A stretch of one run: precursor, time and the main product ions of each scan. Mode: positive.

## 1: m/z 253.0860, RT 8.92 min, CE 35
98.868	9
127.082	22
151.009	32
174.947	9
176.884	12
193.143	7
197.150	30
207.032	16
211.147	8
212.029	31
217.057	20
225.129	49
229.954	9
234.988	100

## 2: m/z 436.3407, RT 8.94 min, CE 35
148.938	9
149.997	6
261.283	5
279.043	9
363.754	8
391.137	49
392.119	100
395.958	14
404.889	5
410.150	6
412.844	4
419.076	6
420.098	9
428.012	19

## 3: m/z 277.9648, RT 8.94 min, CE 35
231.275	7
235.142	100
236.240	22
237.037	24
260.148	11
266.169	5

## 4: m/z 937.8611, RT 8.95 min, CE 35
343.132	15
431.411	15
820.580	19
890.990	52
932.991	100

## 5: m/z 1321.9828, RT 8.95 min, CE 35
766.446	12
858.199	8
866.284	22
878.187	22
965.981	6
977.702	5
978.329	32
990.156	71
1078.227	31
1090.156	97
1091.486	10
1190.137	100
1191.565	8
1304.968	9

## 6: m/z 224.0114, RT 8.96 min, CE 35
153.113	7
164.925	15
177.055	7
177.995	9
182.885	100
195.068	12
196.060	5
205.202	9
206.110	18
207.091	75
208.139	58
209.230	16
210.072	7
218.262	7

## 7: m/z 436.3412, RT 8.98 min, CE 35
369.306	5
376.240	4
391.050	39
392.104	100
395.896	13
419.016	7
428.309	6

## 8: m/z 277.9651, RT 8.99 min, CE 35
231.044	12
235.159	100
236.096	26
236.939	25
259.197	9
260.104	11

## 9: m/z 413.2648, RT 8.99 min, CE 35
151.130	6
171.154	6
189.124	11
273.327	9
285.348	8
301.187	100
333.011	11
367.096	13
368.109	5
371.951	21
373.070	25
390.010	21
390.876	11
394.864	8

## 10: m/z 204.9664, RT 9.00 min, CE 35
109.046	9
131.085	9
133.095	10
145.173	8
149.017	6
158.955	67
161.076	19
163.191	21
164.103	23
169.139	6
176.995	39
182.095	8
187.013	100
189.913	29

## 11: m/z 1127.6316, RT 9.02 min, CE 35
1072.477	63
1109.902	100

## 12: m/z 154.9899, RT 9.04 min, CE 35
113.891	100

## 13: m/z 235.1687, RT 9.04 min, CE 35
179.127	100
189.045	8
207.207	4
216.968	13

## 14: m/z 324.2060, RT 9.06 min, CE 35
268.182	100

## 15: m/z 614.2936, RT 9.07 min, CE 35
443.388	13
449.150	14
553.938	12
556.727	6
562.747	41
567.923	100
568.915	15
573.109	23
579.068	14
595.772	40

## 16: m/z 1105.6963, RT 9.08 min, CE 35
987.575	100
1024.107	46
1026.705	63
1045.152	39
1069.764	57

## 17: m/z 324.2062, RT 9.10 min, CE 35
268.128	100

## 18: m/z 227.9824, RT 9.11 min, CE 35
186.949	100

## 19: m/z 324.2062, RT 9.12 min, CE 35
268.164	66
269.172	100

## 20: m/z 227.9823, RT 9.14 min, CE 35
186.905	100
210.076	5

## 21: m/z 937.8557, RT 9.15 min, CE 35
434.978	100
449.374	28
685.562	86
754.005	30
814.319	92
822.264	53
864.271	61
907.694	74
909.426	17

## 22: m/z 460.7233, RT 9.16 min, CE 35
235.037	4
304.174	5
348.162	6
371.102	10
413.982	10
415.210	10
419.137	100
419.866	9
435.657	14
443.343	7
446.028	15
446.732	5
447.889	10
455.524	8

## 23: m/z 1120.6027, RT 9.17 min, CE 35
789.785	48
858.134	30
890.041	100

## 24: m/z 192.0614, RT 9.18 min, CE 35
119.036	9
132.166	7
146.019	8
147.953	6
149.866	17
150.983	100
163.867	25
168.998	12
170.888	15
174.037	32
175.179	10
176.975	47
178.911	7
179.948	53

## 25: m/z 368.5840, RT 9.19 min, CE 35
247.294	8
252.854	5
255.094	10
323.123	8
327.171	100
328.257	11
330.837	7
332.689	8
340.873	7
344.734	8
346.048	6
347.766	10
349.660	15
350.778	33

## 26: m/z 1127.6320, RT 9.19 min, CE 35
1041.011	100
1081.858	15
1123.964	42

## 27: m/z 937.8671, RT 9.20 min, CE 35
433.632	58
685.758	100
842.210	47

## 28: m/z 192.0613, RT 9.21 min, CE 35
119.097	8
136.137	9
146.045	7
150.154	22
150.960	100
156.145	21
164.014	57
169.054	13
171.207	44
174.051	35
176.894	20

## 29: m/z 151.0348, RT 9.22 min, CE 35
109.926	100
127.906	6

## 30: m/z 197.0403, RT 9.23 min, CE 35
105.019	10
139.108	11
141.093	8
151.003	100
155.076	5
155.964	20
168.901	8
173.985	4
175.908	6
179.077	22
183.864	5

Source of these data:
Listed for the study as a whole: Petroselinum crispum, blank sample
Acquired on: LTQ-FT (Thermo Fisher Scientific)
Sample: cultivar: Paramount; tissue: root; treatment: cultivation shelf grown; organism: Petroselinum crispum
Study: LC-MS analysis of parsley
